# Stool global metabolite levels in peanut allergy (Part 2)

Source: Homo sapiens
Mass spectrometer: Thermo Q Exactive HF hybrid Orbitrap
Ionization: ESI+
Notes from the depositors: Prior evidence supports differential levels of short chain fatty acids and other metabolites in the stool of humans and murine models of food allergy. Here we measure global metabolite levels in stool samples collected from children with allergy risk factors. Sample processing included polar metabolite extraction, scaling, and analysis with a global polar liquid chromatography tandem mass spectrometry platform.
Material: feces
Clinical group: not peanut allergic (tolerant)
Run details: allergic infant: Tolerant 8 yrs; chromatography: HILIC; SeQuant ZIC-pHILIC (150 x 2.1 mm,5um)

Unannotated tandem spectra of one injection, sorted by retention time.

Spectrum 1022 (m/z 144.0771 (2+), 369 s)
major [25-100%]	98.0606 / 115.0506
moderate [5-25%]	70.0659 / 144.0773
minor [0-5%]	57.8076 / 58.2060 / 58.9346 / 67.5715 / 67.7141 / 69.0342 / 73.4319 / 73.4856 / 76.6492 / 76.6680 / 76.7171 / 80.1008 / 80.1624 / 83.7936 / 84.0102 / 86.3622 / 87.7087 / 87.7383 / 87.8967 / 91.9615 / 101.3423 / 106.6543 / 118.4581 / 125.1974 / 126.0550 / 126.0749 / 131.0231 / 152.8220 / 158.3909 / 158.7565

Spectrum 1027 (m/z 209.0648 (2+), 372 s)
major [25-100%]	114.0917
moderate [5-25%]	72.0451 / 72.0816 / 96.0451 / 209.0647
minor [0-5%]	55.0549 / 60.0454 / 69.0343 / 73.3237 / 76.5053 / 76.5228 / 76.5481 / 79.9496 / 79.9852 / 79.9900 / 83.5614 / 83.5707 / 83.6405 / 83.6641 / 83.6695 / 86.3607 / 87.5432 / 87.6033 / 91.7941 / 91.8002 / 91.8276 / 96.2240 / 99.0444 / 110.0719 / 112.1736 / 117.0549 / 121.0765 / 129.0549 / 163.0862 / 181.1089 / 191.0814

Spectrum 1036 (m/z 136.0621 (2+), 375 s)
major [25-100%]	136.0621
moderate [5-25%]	119.0356
minor [0-5%]	90.0181 / 94.0404 / 108.0448

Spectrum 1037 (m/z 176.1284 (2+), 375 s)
major [25-100%]	130.1228 / 176.1284
moderate [5-25%]	56.0504 / 70.0660 / 74.0608 / 84.0451 / 112.1125 / 130.0653 / 130.0865 / 134.0814 / 158.0813
minor [0-5%]	55.0551 / 58.9959 / 68.0502 / 69.0344 / 71.0499 / 83.1618 / 83.1971 / 85.0655 / 86.0065 / 87.1142 / 87.1274 / 88.0765 / 91.2680 / 91.3092 / 95.8198 / 98.0608 / 102.0556 / 105.9005 / 112.0221 / 116.0710 / 120.0659 / 130.0321 / 158.1177

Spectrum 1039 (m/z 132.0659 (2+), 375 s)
major [25-100%]	57.0344 / 76.0400 / 86.0970
moderate [5-25%]	70.0661 / 70.5366 / 70.7004 / 73.4309 / 73.5537 / 73.6059 / 76.6575 / 76.7663 / 76.8037 / 76.8320 / 80.2576 / 83.7774 / 83.9073 / 83.9174 / 83.9270 / 83.9444 / 83.9657 / 83.9767 / 86.3688 / 88.0764 / 92.1443 / 106.6734 / 107.8869 / 121.7905 / 126.9569 / 138.5754 / 141.3017 / 152.5843

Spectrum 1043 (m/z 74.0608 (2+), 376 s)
major [25-100%]	56.0504 / 57.0343 / 74.0608
minor [0-5%]	54.1222 / 65.0703 / 70.5342 / 70.6894 / 70.6939 / 76.7300 / 76.7713 / 76.7943 / 80.2548 / 81.9835 / 83.8982 / 83.9060 / 83.9125 / 83.9276 / 83.9335 / 83.9409 / 83.9871 / 84.0123 / 84.0489 / 84.0734 / 84.2003 / 86.3558 / 92.0434 / 92.1095

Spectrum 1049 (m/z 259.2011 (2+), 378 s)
major [25-100%]	259.2016
moderate [5-25%]	84.0814 / 175.1443
minor [0-5%]	56.0503 / 57.0707 / 58.9379 / 67.0551 / 76.0432 / 76.0715 / 76.0998 / 77.9474 / 79.2806 / 79.3070 / 79.3343 / 79.4892 / 82.9819 / 83.0537 / 83.1158 / 83.1209 / 83.1477 / 85.0653 / 86.8818 / 86.9956 / 87.0592 / 91.0688 / 91.2221 / 96.2290 / 100.5416 / 109.5201 / 114.1284 / 130.0863 / 130.1225 / 131.2691 / 168.1799 / 241.1180 / 241.1912

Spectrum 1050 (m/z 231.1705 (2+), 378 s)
major [25-100%]	84.0814 / 168.1384 / 231.1703
moderate [5-25%]	57.0708 / 130.0651 / 130.0863 / 143.0729 / 147.1127 / 158.0965 / 185.1651 / 188.0709 / 195.0652 / 213.0759 / 213.1233 / 214.0862
minor [0-5%]	56.0504 / 67.0550 / 70.0660 / 70.6945 / 77.9410 / 83.0854 / 85.0658 / 95.0612 / 96.2228 / 109.0766 / 111.0442 / 112.0758 / 123.0921 / 129.1026 / 144.0810 / 151.0395 / 167.0727 / 168.0813 / 185.1353 / 195.0839 / 213.0984

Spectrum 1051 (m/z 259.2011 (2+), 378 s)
major [25-100%]	259.2015
moderate [5-25%]	57.0707 / 84.0815 / 175.1441
minor [0-5%]	56.0504 / 58.9350 / 64.4138 / 67.0550 / 70.5202 / 76.6988 / 76.7109 / 76.7175 / 76.7221 / 76.7897 / 76.8119 / 80.1232 / 80.1867 / 83.8034 / 83.8515 / 83.9595 / 85.0655 / 86.3631 / 87.7956 / 92.0238 / 96.2234 / 129.1395 / 130.0863 / 130.1228 / 130.7533 / 152.5181 / 163.9191 / 180.1849 / 184.4778 / 213.1956 / 241.1182 / 241.1904

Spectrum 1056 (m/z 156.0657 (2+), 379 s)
major [25-100%]	65.0395 / 138.0551 / 156.0654
moderate [5-25%]	96.0451 / 110.0603 / 110.0714 / 114.0553 / 115.0505
minor [0-5%]	55.0187 / 58.0660 / 68.0502 / 81.0581 / 82.0657 / 83.0609 / 86.0605 / 92.0502 / 96.0518 / 96.0640 / 97.0288 / 109.0526 / 120.0446

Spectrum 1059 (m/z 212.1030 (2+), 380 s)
major [25-100%]	58.0661 / 72.0816 / 110.0717 / 156.0769 / 166.0986 / 176.0708 / 194.0806
moderate [5-25%]	55.0188 / 83.0610 / 87.0447 / 88.0768 / 90.0921 / 95.0607 / 96.0688 / 109.0763 / 123.0114 / 126.0553 / 134.0600 / 148.0756 / 166.0863
minor [0-5%]	70.0659 / 77.4560 / 80.9357 / 93.0453 / 106.0650 / 133.0519

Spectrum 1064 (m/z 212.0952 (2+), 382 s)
major [25-100%]	212.0941
moderate [5-25%]	110.0717 / 156.0768 / 166.0984 / 176.0706 / 194.0802
minor [0-5%]	55.0188 / 58.0661 / 59.0500 / 70.0660 / 72.0815 / 83.0612 / 87.0444 / 88.0763 / 90.0918 / 93.0456 / 95.0612 / 96.0687 / 106.0659 / 109.0764 / 123.0115 / 126.0551 / 134.0604 / 136.0752 / 148.0756 / 150.0556 / 195.0764

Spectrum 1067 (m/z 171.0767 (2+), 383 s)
major [25-100%]	96.0689 / 171.0765
moderate [5-25%]	58.0660 / 95.0610 / 97.0766 / 125.0712
minor [0-5%]	55.0552 / 68.0502 / 70.6928 / 72.0451 / 72.0817 / 77.4164 / 77.4543 / 77.5474 / 80.8942 / 80.9347 / 81.0342 / 81.0456 / 82.0659 / 84.0450 / 84.5856 / 88.6379 / 89.0716 / 107.6823 / 108.0814 / 111.0558 / 111.0640 / 125.1073 / 130.0497 / 132.1857 / 143.1178 / 153.0661 / 153.1020 / 154.0865 / 154.1223

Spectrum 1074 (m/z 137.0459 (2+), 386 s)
major [25-100%]	137.0461
moderate [5-25%]	110.0353
minor [0-5%]	55.0299 / 82.0409 / 93.0091 / 94.0405 / 119.0353 / 120.0197 / 120.0394

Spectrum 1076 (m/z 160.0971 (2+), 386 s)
major [25-100%]	60.0816 / 100.0762 / 160.0972
moderate [5-25%]	58.0660 / 59.0738
minor [0-5%]	55.0551 / 56.0503 / 59.0500 / 70.0659 / 72.0814 / 76.7239 / 82.0658 / 114.0916 / 142.0864

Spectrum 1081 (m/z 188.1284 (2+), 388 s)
major [25-100%]	170.0813 / 170.1173 / 188.1281
moderate [5-25%]	55.0551 / 69.0342 / 70.0659 / 81.0343 / 83.0499 / 84.0450 / 88.0764 / 96.0813 / 100.0762 / 101.0602 / 110.0602 / 111.0444 / 112.0759 / 124.0759 / 128.0708 / 129.0547 / 140.0708 / 142.0865 / 142.1228 / 152.0706 / 152.1068
minor [0-5%]	56.0503 / 59.0499 / 60.0452 / 68.0504 / 82.0658 / 84.0815 / 87.0445 / 98.0604 / 99.0445 / 116.0540 / 124.1120 / 126.0550

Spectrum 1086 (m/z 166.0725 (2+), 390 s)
major [25-100%]	166.0725
moderate [5-25%]	124.0508 / 149.0459
minor [0-5%]	55.0298 / 67.0297 / 69.0455 / 79.0296 / 94.0404 / 96.0562 / 107.0244 / 120.0808 / 121.0510 / 142.0612

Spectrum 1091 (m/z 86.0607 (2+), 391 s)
major [25-100%]	86.0607
moderate [5-25%]	69.0343
minor [0-5%]	76.3524 / 77.9354 / 79.6714 / 79.7861 / 83.3335 / 83.3732 / 91.5938 / 96.2174

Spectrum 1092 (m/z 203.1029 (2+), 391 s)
major [25-100%]	114.0554 / 130.0501
moderate [5-25%]	72.0453 / 84.0452 / 88.0399 / 147.0767 / 157.1341 / 161.0919 / 203.1046
minor [0-5%]	55.0187 / 56.0502 / 74.0607 / 76.0826 / 76.0999 / 76.1050 / 77.9414 / 79.4605 / 79.5068 / 79.5206 / 83.1123 / 83.1764 / 84.0814 / 86.3601 / 87.0909 / 90.0553 / 95.6819 / 115.0872 / 126.0546 / 129.0657 / 131.4765 / 143.0814 / 144.0660 / 144.1023 / 157.0970 / 185.0920 / 186.0759

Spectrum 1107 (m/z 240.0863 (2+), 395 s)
major [25-100%]	240.0865
moderate [5-25%]	94.0658 / 123.0681 / 126.0665 / 150.0549 / 194.0814 / 222.0758
minor [0-5%]	56.0505 / 67.0550 / 73.6630 / 76.8409 / 76.8630 / 76.9100 / 76.9159 / 80.3598 / 84.0562 / 95.0608 / 106.0656 / 107.0497 / 110.0603 / 114.0664 / 120.0809 / 122.0600 / 130.9735 / 134.0603 / 137.0834 / 138.0549 / 148.0755 / 152.7604 / 152.7736 / 164.0714 / 166.0857 / 176.0710 / 184.4893 / 222.1113 / 223.0720

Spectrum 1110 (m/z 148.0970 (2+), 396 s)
major [25-100%]	67.0551 / 85.0656 / 113.0600 / 130.0863 / 131.0704
moderate [5-25%]	57.0708 / 69.0709 / 86.0605 / 95.0501 / 148.0973
minor [0-5%]	58.9325 / 64.4105 / 65.0397 / 70.5118 / 70.6058 / 73.6188 / 73.6405 / 76.7195 / 76.8453 / 76.8757 / 77.9382 / 80.3017 / 80.3288 / 80.3343 / 82.0658 / 83.0501 / 84.0258 / 87.9402 / 92.1833 / 96.2158 / 96.7822 / 96.8267 / 100.0766 / 101.5540 / 132.5663 / 153.3992

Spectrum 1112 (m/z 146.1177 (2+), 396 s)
major [25-100%]	86.0607 / 100.0762 / 100.1126 / 146.1176
moderate [5-25%]	72.0815 / 82.0657 / 84.0449 / 85.0892
minor [0-5%]	55.0550 / 56.0503 / 57.0343 / 69.0342 / 73.0528 / 80.0502 / 83.0498 / 84.0816 / 86.0972 / 87.0446 / 104.0709 / 128.0707

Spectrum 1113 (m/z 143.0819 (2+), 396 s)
major [25-100%]	81.0454 / 95.0610 / 125.0711 / 143.0815
minor [0-5%]	68.0501 / 70.6899 / 72.8999 / 76.0348 / 76.0760 / 76.1062 / 76.1106 / 77.9367 / 79.5240 / 79.5406 / 82.0535 / 83.1009 / 83.1771 / 83.1823 / 83.1875 / 83.1948 / 83.1998 / 84.0449 / 86.0969 / 87.0934 / 87.1866 / 91.2930 / 91.2989 / 91.3073 / 91.3754 / 95.8040 / 100.6511 / 100.6581 / 107.0612 / 107.8698 / 121.7770 / 131.4604

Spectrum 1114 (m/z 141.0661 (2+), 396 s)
major [25-100%]	95.0610 / 141.0659
moderate [5-25%]	96.0688
minor [0-5%]	68.0503 / 123.0557 / 130.9751 / 152.7698

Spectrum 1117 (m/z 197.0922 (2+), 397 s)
major [25-100%]	133.0762 / 136.0759 / 154.0863 / 162.0551 / 179.0816 / 197.0921
moderate [5-25%]	68.0503 / 69.0344 / 78.0345 / 80.0503 / 87.0447 / 118.0656 / 180.0654
minor [0-5%]	94.0292 / 105.0450 / 106.0651 / 107.0609 / 108.0812 / 119.0607 / 151.0868

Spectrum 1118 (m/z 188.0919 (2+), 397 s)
major [25-100%]	124.0760 / 152.0706 / 170.0812 / 188.0919
moderate [5-25%]	55.0551 / 56.0504 / 60.0453 / 68.0502 / 69.0343 / 70.0659 / 81.0341 / 83.0498 / 84.0451 / 84.0815 / 86.0606 / 87.0446 / 88.0762 / 96.0643 / 96.0816 / 98.0603 / 98.0966 / 101.0602 / 110.0604 / 111.0444 / 112.0763 / 128.0709 / 129.0547 / 140.0710 / 142.0863 / 142.1227 / 170.1164
minor [0-5%]	82.0657 / 95.0609 / 100.0760 / 116.0707 / 124.1120

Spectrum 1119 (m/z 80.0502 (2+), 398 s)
major [25-100%]	80.0502
minor [0-5%]	53.0394

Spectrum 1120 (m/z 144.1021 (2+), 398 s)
major [25-100%]	98.0969 / 144.1019
moderate [5-25%]	55.0551 / 56.0503 / 81.0705 / 98.0606
minor [0-5%]	70.0660 / 74.0245 / 82.0487 / 84.0450 / 85.0290 / 96.0639 / 126.0746

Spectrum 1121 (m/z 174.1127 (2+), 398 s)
major [25-100%]	86.0607 / 87.0447 / 114.0553 / 156.0654 / 156.1020 / 174.1133
moderate [5-25%]	68.0502 / 69.0342 / 70.0658 / 88.0763 / 96.0448 / 97.0290 / 110.0966 / 128.0710 / 132.0662 / 138.0914 / 156.0110
minor [0-5%]	55.0550 / 60.0451 / 70.6894 / 71.0498 / 76.8035 / 82.0657 / 83.8607 / 83.9153 / 83.9207 / 84.0450 / 87.8057 / 96.6859 / 98.0608 / 100.0760 / 128.1070 / 130.8682 / 138.0553 / 152.6420 / 152.6558

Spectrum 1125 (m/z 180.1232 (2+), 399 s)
major [25-100%]	180.1234
moderate [5-25%]	70.0659 / 88.0763 / 118.0866 / 133.0528 / 134.0966 / 162.1126
minor [0-5%]	54.1198 / 56.0505 / 56.9658 / 57.0346 / 67.0552 / 72.0818 / 74.0608 / 79.0553 / 80.0504 / 80.2963 / 82.0661 / 83.9852 / 91.0551 / 100.0762 / 102.0921 / 106.0658 / 106.0867 / 117.0707 / 119.0737 / 120.0814 / 121.0893 / 132.1027 / 138.0558 / 144.0812 / 144.1024 / 147.0689 / 162.0558 / 162.0916
